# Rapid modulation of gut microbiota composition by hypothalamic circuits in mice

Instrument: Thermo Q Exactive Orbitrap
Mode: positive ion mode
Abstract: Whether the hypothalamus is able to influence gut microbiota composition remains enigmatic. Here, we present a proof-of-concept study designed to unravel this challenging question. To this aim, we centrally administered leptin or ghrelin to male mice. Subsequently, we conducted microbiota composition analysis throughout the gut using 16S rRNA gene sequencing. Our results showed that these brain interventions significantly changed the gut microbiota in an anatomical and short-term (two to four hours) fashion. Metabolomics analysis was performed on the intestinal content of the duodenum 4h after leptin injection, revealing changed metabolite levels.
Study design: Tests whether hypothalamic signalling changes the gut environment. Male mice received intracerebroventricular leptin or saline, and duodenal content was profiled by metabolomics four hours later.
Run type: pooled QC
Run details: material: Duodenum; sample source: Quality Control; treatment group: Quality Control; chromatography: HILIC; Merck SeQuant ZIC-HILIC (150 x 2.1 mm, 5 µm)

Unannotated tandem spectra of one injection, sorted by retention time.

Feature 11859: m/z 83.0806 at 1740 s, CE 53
74.096; I=999 / 57.543; I=708 / 65.667; I=700 / 55.654; I=672 / 66.183; I=637 / 60.460; I=589

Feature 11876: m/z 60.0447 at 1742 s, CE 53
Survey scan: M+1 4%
60.081; I=999 / 60.045; I=181

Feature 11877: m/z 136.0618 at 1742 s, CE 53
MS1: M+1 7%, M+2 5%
136.062; I=999 / 119.035; I=219 / 92.024; I=86 / 70.095; I=40 / 67.029; I=39

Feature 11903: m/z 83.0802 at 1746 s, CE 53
81.369; I=999 / 79.871; I=974 / 69.728; I=869 / 70.065; I=848 / 59.544; I=795 / 55.583; I=788 / 58.213; I=785 / 62.861; I=761 / 52.817; I=753 / 62.675; I=723 / 53.737; I=718 / 56.035; I=706 / 54.258; I=690

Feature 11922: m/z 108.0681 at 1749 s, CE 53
63.000; I=999 / 64.950; I=362 / 78.052; I=358 / 56.063; I=337

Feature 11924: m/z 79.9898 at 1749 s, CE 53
59.169; I=999 / 71.756; I=816 / 77.032; I=784 / 51.232; I=660

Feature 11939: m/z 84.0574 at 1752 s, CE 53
56.050; I=999 / 53.003; I=305

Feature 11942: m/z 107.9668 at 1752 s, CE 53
63.000; I=999 / 67.042; I=310 / 72.081; I=291 / 72.902; I=268 / 54.000; I=232 / 60.001; I=217

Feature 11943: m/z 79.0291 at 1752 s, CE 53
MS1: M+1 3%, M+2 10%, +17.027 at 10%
52.019; I=999 / 79.029; I=96

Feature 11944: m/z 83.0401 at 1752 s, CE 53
74.097; I=999 / 74.920; I=927 / 64.344; I=801 / 67.122; I=733

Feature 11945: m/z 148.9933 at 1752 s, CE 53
86.739; I=999 / 92.004; I=934 / 107.966; I=860 / 125.334; I=784

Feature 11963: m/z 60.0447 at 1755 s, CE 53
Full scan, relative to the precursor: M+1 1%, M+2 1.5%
52.460; I=999
